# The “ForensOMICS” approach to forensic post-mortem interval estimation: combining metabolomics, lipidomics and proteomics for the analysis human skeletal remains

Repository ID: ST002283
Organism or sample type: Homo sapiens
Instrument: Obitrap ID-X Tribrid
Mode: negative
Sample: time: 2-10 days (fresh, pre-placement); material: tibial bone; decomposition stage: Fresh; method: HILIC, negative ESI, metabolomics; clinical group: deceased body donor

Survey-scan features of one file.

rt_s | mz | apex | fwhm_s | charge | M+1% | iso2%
545 | 1037.731 | 5.3e4 | 10 | - | - | -
545 | 915.697 | 4.1e4 | 14 | - | - | -
545 | 1077.838 | 2.9e4 | 6 | - | - | -
545 | 700.607 | 8.6e4 | 5 | 1 | 54 | -
545 | 491.315 | 4.1e4 | 18 | - | - | -
546 | 1041.755 | 1.0e5 | 23 | 1 | 67 | -
546 | 882.670 | 3.2e4 | 8 | - | - | -
546 | 520.391 | 3.1e4 | 15 | - | - | -
546 | 1044.774 | 3.1e4 | 8 | - | - | -
547 | 1035.727 | 1.5e5 | 16 | - | - | -
547 | 996.768 | 1.4e5 | 16 | - | - | -
547 | 629.489 | 1.3e5 | 5 | 1 | 40 | 32
547 | 1081.710 | 4.8e4 | 16 | 1 | 82 | -
547 | 913.687 | 3.4e4 | 10 | - | - | -
547 | 808.624 | 1.3e5 | 11 | - | - | -
547 | 682.525 | 1.2e5 | 6 | - | - | -
547 | 1005.757 | 9.3e4 | 11 | 1 | 73 | -
547 | 840.563 | 9.0e4 | 68 | 1 | 64 | -
547 | 759.612 | 5.1e4 | 11 | 1 | 76 | -
547 | 833.609 | 3.9e4 | 5 | - | - | -
547 | 897.696 | 3.8e4 | 28 | 1 | 58 | -
547 | 895.579 | 3.7e4 | 12 | - | - | -
547 | 529.460 | 3.7e4 | 5 | - | - | -
547 | 495.361 | 3.4e4 | 22 | - | - | -
547 | 758.465 | 3.3e4 | 8 | - | - | -
548 | 954.648 | 1.2e5 | 9 | - | - | -
548 | 692.617 | 1.1e5 | 5 | 1 | 54 | -
548 | 1028.779 | 3.0e4 | 5 | - | - | -
549 | 1062.747 | 1.3e5 | 14 | - | - | -
549 | 1014.728 | 1.3e5 | 39 | - | - | -
549 | 1087.722 | 5.5e4 | 8 | 1 | 68 | -
549 | 661.398 | 3.2e4 | 23 | - | - | -
549 | 1059.825 | 3.2e4 | 13 | 1 | 96 | -
549 | 1023.747 | 1.3e5 | 34 | - | - | -
549 | 958.725 | 7.4e4 | 13 | - | - | -
549 | 959.713 | 6.1e4 | 13 | - | - | -
549 | 1129.729 | 5.2e4 | 14 | - | - | -
549 | 1033.710 | 4.9e4 | 13 | - | - | -
549 | 927.612 | 3.9e4 | 3 | - | - | -
549 | 831.611 | 3.5e4 | 3 | - | - | -
550 | 981.718 | 1.3e5 | 18 | 1 | 83 | -
550 | 726.623 | 1.2e5 | 5 | 1 | 56 | -
550 | 844.637 | 1.0e5 | 6 | 1 | 66 | -
550 | 895.682 | 8.7e4 | 20 | 1 | 70 | -
550 | 708.544 | 6.0e4 | 4 | - | - | -
550 | 667.605 | 4.9e4 | 3 | - | - | -
550 | 839.651 | 3.7e4 | 5 | - | - | -
550 | 842.563 | 3.2e4 | 40 | - | - | -
550 | 985.734 | 8.9e4 | 17 | 1 | 52 | -
550 | 626.570 | 5.6e4 | 3 | - | - | -
550 | 1103.711 | 5.1e4 | 17 | - | - | -
550 | 751.500 | 3.4e4 | 42 | - | - | -
550 | 921.596 | 2.9e4 | 35 | - | - | -
551 | 1036.734 | 1.1e5 | 14 | 1 | 52 | -
551 | 922.656 | 1.0e5 | 5 | 1 | 54 | -
551 | 1039.741 | 7.0e4 | 20 | 1 | 79 | -
551 | 1063.751 | 5.0e4 | 17 | - | - | -
551 | 596.560 | 3.9e4 | 4 | - | - | -
551 | 370.242 | 2.9e4 | 32 | - | - | -
552 | 1086.745 | 3.4e4 | 21 | - | - | -
552 | 990.641 | 3.0e4 | 5 | - | - | -
553 | 696.612 | 1.1e5 | 11 | 1 | 45 | -
553 | 1024.750 | 8.4e4 | 43 | - | - | -
553 | 979.699 | 6.9e4 | 4 | 1 | 44 | -
553 | 1057.710 | 4.3e4 | 13 | 1 | 51 | -
553 | 1104.719 | 3.2e4 | 14 | - | - | -
553 | 1130.734 | 3.2e4 | 12 | - | - | -
553 | 896.641 | 1.5e5 | 5 | 1 | 51 | 16
553 | 819.629 | 5.8e4 | 5 | - | - | -
553 | 820.627 | 5.1e4 | 5 | - | - | -
553 | 1072.708 | 4.3e4 | 4 | 1 | 89 | -
554 | 1034.715 | 7.3e4 | 6 | - | - | -
554 | 648.591 | 4.0e4 | 6 | - | - | -
554 | 375.256 | 3.3e4 | 15 | - | - | -
554 | 749.628 | 2.9e4 | 5 | - | - | -
554 | 394.261 | 6.4e4 | 34 | - | - | -
554 | 1060.729 | 4.2e4 | 19 | - | - | -
554 | 1067.732 | 3.5e4 | 9 | - | - | -
555 | 681.612 | 1.4e5 | 5 | 1 | 49 | -
555 | 818.625 | 1.2e5 | 5 | - | - | -
555 | 779.566 | 7.9e4 | 4 | - | - | -
555 | 640.623 | 5.9e4 | 6 | 1 | 50 | -
555 | 964.629 | 4.0e4 | 6 | - | - | -
555 | 1102.874 | 3.9e4 | 15 | - | - | -
555 | 1003.712 | 3.5e4 | 8 | - | - | -
555 | 917.660 | 3.4e4 | 11 | 1 | 70 | -
555 | 1088.723 | 3.4e4 | 4 | - | - | -
555 | 969.645 | 3.2e4 | 7 | - | - | -
555 | 988.790 | 3.1e4 | 12 | - | - | -
555 | 661.399 | 3.0e4 | 19 | - | - | -
556 | 928.688 | 1.3e5 | 11 | - | - | -
556 | 612.547 | 3.3e4 | 4 | - | - | -
556 | 781.568 | 3.2e4 | 10 | - | - | -
556 | 1065.720 | 3.1e4 | 16 | 1 | 85 | -
556 | 1113.735 | 6.6e4 | 13 | 1 | 80 | -
557 | 1059.727 | 8.1e4 | 17 | - | - | -
557 | 1107.724 | 3.7e4 | 15 | - | - | -
557 | 675.388 | 3.4e4 | 35 | - | - | -
557 | 849.640 | 3.2e4 | 11 | - | - | -
557 | 688.585 | 3.0e4 | 3 | - | - | -
